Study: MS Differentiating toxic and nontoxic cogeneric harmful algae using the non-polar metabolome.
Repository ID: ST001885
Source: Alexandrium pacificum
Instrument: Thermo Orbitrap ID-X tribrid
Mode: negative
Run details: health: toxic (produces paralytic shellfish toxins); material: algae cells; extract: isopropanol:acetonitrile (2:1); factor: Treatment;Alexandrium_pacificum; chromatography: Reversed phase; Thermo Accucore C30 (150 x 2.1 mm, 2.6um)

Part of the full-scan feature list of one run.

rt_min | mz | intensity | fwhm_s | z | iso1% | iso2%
6.41 | 1141.686 | 2.3e5 | 4 | 1 | 54 | -
6.41 | 1071.715 | 2.2e5 | 4 | 1 | 87 | -
6.42 | 170.833 | 1.5e5 | 6 | - | - | -
6.43 | 1254.793 | 2.0e5 | 3 | 1 | 51 | -
6.43 | 763.717 | 2.0e5 | 4 | - | - | -
6.44 | 1014.572 | 7.0e5 | 4 | 1 | 37 | -
6.44 | 773.630 | 5.5e5 | 9 | 1 | 56 | 17
6.44 | 815.626 | 5.5e5 | 4 | 1 | 54 | -
6.44 | 747.687 | 2.2e5 | 9 | 1 | 52 | -
6.45 | 859.667 | 6.1e5 | 4 | 1 | 54 | -
6.45 | 1210.005 | 6.0e5 | 2 | 1 | 82 | 29
6.45 | 719.532 | 5.1e5 | 3 | 1 | 29 | -
6.45 | 725.499 | 5.1e5 | 3 | 1 | 45 | -
6.45 | 293.176 | 5.1e5 | 12 | 1 | 24 | -
6.45 | 1407.879 | 4.6e5 | 4 | 1 | 88 | 38
6.45 | 799.646 | 4.0e5 | 11 | - | - | -
6.45 | 1236.003 | 2.8e5 | 2 | 1 | 57 | -
6.45 | 565.556 | 2.7e5 | 13 | - | - | -
6.45 | 551.542 | 2.1e5 | 11 | - | - | -
6.45 | 819.745 | 2.0e5 | 12 | - | - | -
6.45 | 1307.847 | 1.7e5 | 4 | 1 | 72 | 75
6.45 | 843.672 | 1.4e5 | 13 | 1 | 47 | -
6.45 | 1265.982 | 1.4e5 | 31 | - | - | -
6.46 | 927.469 | 1.1e6 | 4 | 1 | 77 | 40
6.46 | 722.594 | 8.0e5 | 3 | 1 | 41 | 12
6.46 | 1075.713 | 6.2e5 | 3 | 1 | 82 | 33
6.46 | 677.645 | 4.1e5 | 12 | 1 | 39 | -
6.46 | 613.504 | 3.9e5 | 3 | 1 | 43 | -
6.46 | 691.661 | 3.3e5 | 11 | 1 | 47 | -
6.46 | 1262.020 | 3.2e5 | 3 | 1 | 77 | 39
6.46 | 919.688 | 2.8e5 | 6 | - | - | -
6.46 | 823.646 | 2.7e5 | 4 | 1 | 51 | -
6.46 | 563.540 | 2.2e5 | 15 | - | - | -
6.46 | 943.688 | 1.7e5 | 8 | 1 | 64 | -
6.46 | 731.693 | 1.6e5 | 9 | - | - | -
6.46 | 849.661 | 1.5e5 | 6 | 1 | 47 | -
6.46 | 495.479 | 1.5e5 | 4 | - | - | -
6.46 | 867.672 | 1.5e5 | 4 | 1 | 74 | -
6.47 | 1003.503 | 1.0e6 | 5 | 1 | 76 | 31
6.47 | 719.583 | 8.7e5 | 4 | 1 | 46 | -
6.47 | 901.693 | 6.4e5 | 5 | 1 | 68 | 18
6.47 | 1047.715 | 4.3e5 | 3 | 1 | 68 | 27
6.47 | 1236.021 | 4.2e5 | 4 | 1 | 93 | 35
6.47 | 647.635 | 3.6e5 | 8 | 1 | 48 | -
6.47 | 1455.912 | 2.9e5 | 4 | 1 | 83 | 68
6.47 | 973.666 | 2.9e5 | 3 | 1 | 52 | -
6.47 | 747.724 | 2.8e5 | 5 | 1 | 64 | -
6.47 | 481.463 | 1.8e5 | 9 | - | - | -
6.47 | 713.528 | 1.8e5 | 4 | 1 | 47 | -
6.47 | 975.682 | 1.5e5 | 4 | 1 | 84 | -
6.48 | 619.567 | 2.6e5 | 9 | 1 | 50 | -
6.48 | 629.491 | 2.1e5 | 3 | - | - | -
6.48 | 895.704 | 1.7e5 | 8 | - | - | -
6.48 | 174.956 | 1.7e5 | 20 | - | - | -
6.49 | 755.539 | 2.6e5 | 4 | - | - | -
6.49 | 1234.044 | 1.8e5 | 3 | 1 | 86 | -
6.50 | 765.568 | 1.1e6 | 3 | 1 | 59 | 13
6.50 | 743.677 | 4.5e5 | 4 | 1 | 48 | -
6.50 | 248.961 | 3.8e5 | 6 | - | - | -
6.50 | 1288.035 | 3.6e5 | 4 | 1 | 74 | 45
6.50 | 751.515 | 3.4e5 | 6 | 1 | 47 | -
6.50 | 761.703 | 3.3e5 | 17 | 1 | 57 | -
6.50 | 745.599 | 3.0e5 | 4 | 1 | 60 | -
6.50 | 745.708 | 2.9e5 | 10 | 1 | 60 | -
6.50 | 543.504 | 2.4e5 | 4 | 1 | 42 | 35
6.50 | 756.542 | 2.2e5 | 3 | - | - | -
6.50 | 1003.713 | 1.9e5 | 4 | 1 | 65 | -
6.50 | 920.692 | 1.7e5 | 7 | - | - | -
6.50 | 949.678 | 1.5e5 | 6 | 1 | 77 | -
6.51 | 705.677 | 8.5e5 | 15 | 1 | 49 | 22
6.51 | 779.616 | 8.2e5 | 3 | 1 | 46 | -
6.51 | 951.709 | 6.6e5 | 5 | 1 | 69 | 23
6.51 | 809.575 | 6.5e5 | 4 | 1 | 66 | 22
6.51 | 869.688 | 3.9e5 | 8 | 1 | 67 | -
6.51 | 1262.037 | 3.5e5 | 4 | 1 | 90 | 48
6.51 | 825.640 | 3.1e5 | 4 | 1 | 63 | -
6.51 | 945.704 | 2.9e5 | 6 | 1 | 52 | -
6.51 | 1062.065 | 2.6e5 | 3 | 1 | 47 | -
6.51 | 749.703 | 2.4e5 | 12 | 1 | 71 | -
6.51 | 723.578 | 2.4e5 | 4 | 1 | 65 | -
6.51 | 789.734 | 2.2e5 | 11 | - | - | -
6.51 | 808.578 | 2.2e5 | 4 | - | - | -
6.52 | 877.608 | 4.1e5 | 5 | 1 | 67 | -
6.52 | 947.720 | 2.9e5 | 5 | 1 | 75 | -
6.52 | 715.573 | 1.6e5 | 4 | - | - | -
6.52 | 801.662 | 6.4e5 | 4 | 1 | 62 | 21
6.52 | 709.543 | 5.7e5 | 3 | 1 | 46 | -
6.52 | 825.662 | 3.7e5 | 6 | 1 | 54 | -
6.52 | 791.583 | 2.9e5 | 3 | 1 | 45 | -
6.52 | 1084.729 | 2.5e5 | 3 | 1 | 81 | -
6.52 | 800.649 | 2.0e5 | 9 | - | - | -
6.52 | 835.591 | 2.0e5 | 4 | 1 | 62 | -
6.52 | 173.435 | 1.8e5 | 3 | - | - | -
6.52 | 973.679 | 1.6e5 | 9 | - | - | -
6.52 | 607.567 | 1.5e5 | 8 | - | - | -
6.53 | 961.638 | 5.7e5 | 3 | 1 | 71 | -
6.53 | 885.683 | 4.5e5 | 3 | 1 | 60 | -
6.53 | 921.704 | 3.6e5 | 5 | 1 | 48 | -
6.53 | 775.719 | 2.7e5 | 11 | 1 | 60 | -
6.53 | 907.602 | 2.7e5 | 4 | 1 | 77 | -
6.53 | 1099.714 | 2.7e5 | 3 | 1 | 78 | -
6.53 | 911.699 | 2.6e5 | 3 | 1 | 62 | -
6.53 | 549.527 | 2.5e5 | 14 | 1 | 48 | -
6.53 | 721.671 | 2.1e5 | 8 | - | - | -
6.53 | 708.547 | 1.9e5 | 3 | - | - | -
6.53 | 960.641 | 1.9e5 | 4 | - | - | -
6.53 | 805.729 | 1.6e5 | 11 | - | - | -
6.53 | 721.599 | 1.5e5 | 3 | - | - | -
6.53 | 405.071 | 1.4e5 | 11 | - | - | -
6.53 | 1063.702 | 1.4e5 | 7 | - | - | -
6.54 | 733.543 | 3.1e5 | 4 | 1 | 50 | -
6.54 | 719.532 | 2.7e5 | 3 | - | - | -
6.54 | 605.551 | 2.2e5 | 8 | 1 | 35 | -
6.54 | 1350.822 | 1.6e5 | 3 | - | - | -
6.54 | 173.435 | 1.4e5 | 14 | - | - | -
6.55 | 1395.348 | 4.9e5 | 3 | 1 | 130 | -
6.55 | 1358.747 | 4.1e5 | 5 | 1 | 88 | 32
6.55 | 763.719 | 3.3e5 | 14 | - | - | -
6.55 | 769.581 | 1.4e5 | 7 | - | - | -
6.56 | 299.099 | 5.9e5 | 13 | 1 | 10 | -
6.56 | 667.879 | 3.1e5 | 5 | 2 | 54 | -
6.56 | 876.380 | 2.7e5 | 4 | 1 | 46 | -
6.56 | 345.104 | 2.5e5 | 13 | - | - | -
6.56 | 757.693 | 2.5e5 | 4 | 1 | 48 | -
6.56 | 1085.489 | 1.4e5 | 4 | - | - | -
6.57 | 734.711 | 2.0e5 | 22 | - | - | -
6.57 | 1022.499 | 1.8e5 | 6 | - | - | -
6.57 | 961.714 | 1.8e5 | 4 | 1 | 55 | -
6.57 | 1017.705 | 1.4e5 | 5 | 1 | 68 | -
6.58 | 681.615 | 2.2e5 | 3 | 1 | 34 | -
6.59 | 710.594 | 3.5e5 | 4 | - | - | -
6.60 | 747.724 | 2.2e5 | 4 | - | - | -
6.61 | 1071.715 | 3.3e5 | 3 | 1 | 63 | -
6.61 | 1205.896 | 1.7e5 | 4 | 1 | 70 | -
6.62 | 1123.747 | 5.1e5 | 4 | 1 | 58 | -
6.62 | 1061.450 | 3.5e5 | 3 | 1 | 60 | 94
6.62 | 997.699 | 2.6e5 | 4 | 1 | 87 | 58
6.62 | 923.720 | 2.4e5 | 3 | 1 | 51 | -
6.62 | 159.975 | 1.9e5 | 3 | - | - | -
6.62 | 1025.586 | 1.8e5 | 3 | 1 | 55 | -
6.62 | 1088.754 | 1.5e5 | 3 | - | - | -
6.62 | 1324.766 | 1.4e5 | 3 | 1 | 99 | -
6.63 | 866.339 | 1.0e6 | 3 | 1 | 40 | 7
6.63 | 930.705 | 6.0e5 | 3 | 1 | 57 | 21
6.63 | 737.594 | 4.7e5 | 4 | 1 | 58 | -
6.63 | 763.610 | 4.1e5 | 3 | 1 | 59 | -
6.63 | 761.594 | 2.2e5 | 3 | 1 | 68 | -
6.63 | 172.830 | 1.8e5 | 8 | - | - | -
6.63 | 859.667 | 1.8e5 | 4 | 1 | 59 | -
6.63 | 1360.883 | 1.6e5 | 3 | 1 | 47 | -
6.63 | 783.599 | 1.5e5 | 3 | 1 | 43 | -
6.64 | 953.713 | 2.0e5 | 3 | 1 | 68 | -
6.64 | 1372.763 | 4.7e5 | 3 | 1 | 78 | 32
6.64 | 170.833 | 3.4e5 | 8 | - | - | -
6.64 | 695.547 | 3.2e5 | 4 | 1 | 59 | -
6.64 | 674.886 | 2.9e5 | 4 | 2 | 88 | -
6.64 | 1033.724 | 2.8e5 | 3 | 1 | 62 | -
6.64 | 168.836 | 2.5e5 | 9 | - | - | -
6.64 | 1005.597 | 1.9e5 | 4 | 1 | 81 | -
6.64 | 593.551 | 1.8e5 | 7 | 1 | 48 | -
6.64 | 1437.887 | 1.5e5 | 3 | 1 | 113 | -
6.64 | 1029.070 | 1.4e5 | 2 | - | - | -
6.64 | 1023.715 | 1.4e5 | 4 | - | - | -
6.65 | 777.662 | 3.6e5 | 3 | 1 | 48 | -
6.65 | 1149.762 | 2.1e5 | 3 | 1 | 71 | -
6.65 | 764.722 | 1.9e5 | 17 | - | - | -
6.65 | 804.753 | 1.8e5 | 8 | - | - | -
6.66 | 825.662 | 8.9e5 | 6 | 1 | 61 | 16
6.66 | 704.583 | 6.4e5 | 3 | 1 | 47 | -
6.66 | 1073.731 | 5.0e5 | 4 | 1 | 72 | -
6.66 | 1125.762 | 4.9e5 | 3 | 1 | 90 | 32
6.66 | 805.632 | 4.7e5 | 3 | 1 | 59 | 27
6.66 | 851.677 | 3.5e5 | 6 | 1 | 53 | -
6.66 | 1079.715 | 2.9e5 | 3 | - | - | -
6.66 | 777.734 | 2.2e5 | 11 | - | - | -
6.66 | 1029.537 | 1.4e5 | 3 | - | - | -
6.66 | 195.811 | 1.4e5 | 3 | - | - | -
6.67 | 1143.701 | 7.9e5 | 4 | 1 | 68 | 22
6.68 | 719.692 | 2.9e5 | 17 | - | - | -
6.68 | 803.750 | 2.9e5 | 17 | - | - | -
6.68 | 173.435 | 1.7e5 | 15 | - | - | -
6.68 | 1039.702 | 1.5e5 | 3 | 1 | 67 | -
6.68 | 633.582 | 1.5e5 | 6 | 1 | 48 | -
6.69 | 733.708 | 4.0e5 | 18 | - | - | -
6.69 | 1469.367 | 3.2e5 | 3 | - | - | -
6.69 | 231.932 | 1.9e5 | 6 | - | - | -
6.69 | 197.808 | 1.7e5 | 3 | - | - | -
6.70 | 1470.368 | 5.2e5 | 3 | 1 | 90 | 68
6.70 | 1039.746 | 2.3e5 | 3 | 1 | 68 | -
6.71 | 799.646 | 7.3e5 | 5 | 1 | 55 | -
6.71 | 1359.879 | 5.1e5 | 3 | 1 | 70 | 38
6.71 | 1483.943 | 2.3e5 | 3 | 1 | 97 | 50
6.71 | 1987.435 | 1.6e5 | 2 | 1 | 132 | -
6.72 | 1182.826 | 1.4e5 | 3 | 1 | 55 | -
6.73 | 946.692 | 3.8e5 | 4 | 1 | 72 | 29
6.73 | 724.610 | 3.3e5 | 3 | 1 | 41 | -
6.74 | 1868.444 | 1.0e6 | 3 | 1 | 122 | 86
6.74 | 1270.824 | 5.8e5 | 4 | 1 | 68 | 43
6.74 | 705.576 | 5.4e5 | 3 | 1 | 41 | -
6.74 | 1045.805 | 3.0e5 | 4 | 1 | 75 | 22
